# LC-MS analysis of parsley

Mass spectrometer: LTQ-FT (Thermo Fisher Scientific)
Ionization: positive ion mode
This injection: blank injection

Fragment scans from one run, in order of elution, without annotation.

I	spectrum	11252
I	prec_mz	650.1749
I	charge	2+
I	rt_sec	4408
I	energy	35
| m/z (Th) | rel. int. |
| --- | --- |
| 352.0933 | 40 |
| 397.5709 | 73 |
| 398.1995 | 189 |
| 524.1733 | 1000 |
| 604.2111 | 31 |

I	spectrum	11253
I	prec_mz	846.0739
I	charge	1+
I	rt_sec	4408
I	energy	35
| m/z (Th) | rel. int. |
| --- | --- |
| 561.2154 | 21 |
| 562.1751 | 21 |
| 594.1339 | 552 |
| 595.2336 | 1000 |
| 596.1210 | 213 |
| 632.7237 | 22 |
| 720.4384 | 162 |
| 721.3257 | 36 |
| 800.1845 | 24 |
| 801.4366 | 24 |
| 802.9163 | 24 |
| 808.6035 | 33 |
| 828.5189 | 75 |
| 829.5641 | 39 |

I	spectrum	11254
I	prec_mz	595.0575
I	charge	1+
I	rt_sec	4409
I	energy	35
| m/z (Th) | rel. int. |
| --- | --- |
| 307.1362 | 43 |
| 342.2643 | 66 |
| 343.0877 | 1000 |
| 360.6660 | 98 |

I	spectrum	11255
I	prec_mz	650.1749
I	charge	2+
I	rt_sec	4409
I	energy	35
| m/z (Th) | rel. int. |
| --- | --- |
| 398.0969 | 98 |
| 524.2343 | 1000 |

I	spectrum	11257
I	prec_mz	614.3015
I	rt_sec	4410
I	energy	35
| m/z (Th) | rel. int. |
| --- | --- |
| 253.1533 | 235 |
| 309.3042 | 137 |
| 315.1395 | 66 |
| 325.4032 | 59 |
| 331.2890 | 118 |
| 342.1849 | 97 |
| 345.0516 | 78 |
| 384.9758 | 116 |
| 394.3856 | 81 |
| 429.8749 | 83 |
| 481.0884 | 66 |
| 488.4106 | 57 |
| 509.2801 | 76 |
| 539.4276 | 60 |
| 557.1415 | 77 |
| 567.5103 | 68 |
| 568.2393 | 221 |
| 569.3731 | 312 |
| 578.7497 | 106 |
| 585.1877 | 86 |
| 586.0886 | 87 |
| 587.2643 | 91 |
| 591.3470 | 104 |
| 591.9966 | 76 |
| 594.2333 | 89 |
| 595.4122 | 750 |
| 596.4123 | 1000 |
| 597.5427 | 171 |

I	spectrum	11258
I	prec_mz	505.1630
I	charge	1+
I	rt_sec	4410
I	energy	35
| m/z (Th) | rel. int. |
| --- | --- |
| 221.0697 | 171 |
| 226.1102 | 118 |
| 241.0331 | 112 |
| 253.2545 | 569 |
| 254.0939 | 481 |
| 255.0608 | 235 |
| 281.1811 | 159 |
| 307.3074 | 161 |
| 309.2328 | 174 |
| 313.1202 | 210 |
| 317.3724 | 179 |
| 363.3438 | 106 |
| 372.9622 | 135 |
| 380.4503 | 114 |
| 391.3111 | 174 |
| 417.9062 | 108 |
| 444.9665 | 108 |
| 447.3461 | 170 |
| 452.4981 | 136 |
| 459.1457 | 196 |
| 459.9049 | 188 |
| 460.9601 | 278 |
| 470.0322 | 511 |
| 477.7402 | 236 |
| 486.8923 | 173 |
| 487.5580 | 639 |
| 488.5928 | 1000 |
| 489.5901 | 192 |

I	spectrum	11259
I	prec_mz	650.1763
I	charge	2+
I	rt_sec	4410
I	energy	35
| m/z (Th) | rel. int. |
| --- | --- |
| 398.1733 | 75 |
| 524.2384 | 1000 |

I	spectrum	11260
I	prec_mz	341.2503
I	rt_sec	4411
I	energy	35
| m/z (Th) | rel. int. |
| --- | --- |
| 121.0990 | 36 |
| 135.1088 | 37 |
| 147.0377 | 24 |
| 149.1688 | 21 |
| 231.1802 | 23 |
| 247.2436 | 54 |
| 305.1793 | 28 |
| 323.2597 | 1000 |

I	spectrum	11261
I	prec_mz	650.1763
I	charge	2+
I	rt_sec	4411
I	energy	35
| m/z (Th) | rel. int. |
| --- | --- |
| 352.0826 | 27 |
| 397.2359 | 54 |
| 398.1514 | 195 |
| 524.1683 | 1000 |
| 604.1594 | 34 |
| 631.3640 | 39 |
| 632.4966 | 28 |

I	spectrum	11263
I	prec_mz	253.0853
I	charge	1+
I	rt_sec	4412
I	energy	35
| m/z (Th) | rel. int. |
| --- | --- |
| 123.0109 | 38 |
| 128.9168 | 48 |
| 142.0218 | 22 |
| 151.0657 | 1000 |
| 152.1319 | 64 |
| 185.2137 | 35 |
| 197.1161 | 78 |
| 238.0820 | 195 |

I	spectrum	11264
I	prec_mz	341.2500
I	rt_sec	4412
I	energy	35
| m/z (Th) | rel. int. |
| --- | --- |
| 109.0905 | 21 |
| 121.0524 | 35 |
| 135.0796 | 34 |
| 147.0026 | 20 |
| 247.2555 | 53 |
| 305.2467 | 32 |
| 323.3010 | 1000 |

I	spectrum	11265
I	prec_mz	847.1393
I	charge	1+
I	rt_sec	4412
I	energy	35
| m/z (Th) | rel. int. |
| --- | --- |
| 295.2174 | 81 |
| 311.0952 | 46 |
| 343.0567 | 101 |
| 429.2706 | 50 |
| 463.2462 | 106 |
| 563.2165 | 117 |
| 567.4382 | 36 |
| 579.4933 | 62 |
| 594.1725 | 1000 |
| 595.1081 | 868 |
| 596.2249 | 266 |
| 598.3865 | 89 |
| 635.0563 | 228 |
| 650.3824 | 99 |
| 675.5789 | 82 |
| 700.3801 | 34 |
| 712.1541 | 77 |
| 759.3719 | 65 |
| 761.3625 | 36 |
| 769.3784 | 50 |
| 787.5639 | 55 |
| 800.7563 | 323 |
| 802.6297 | 43 |
| 812.4472 | 61 |
| 814.4058 | 34 |
| 828.1102 | 224 |
| 828.8589 | 189 |
| 829.5960 | 191 |
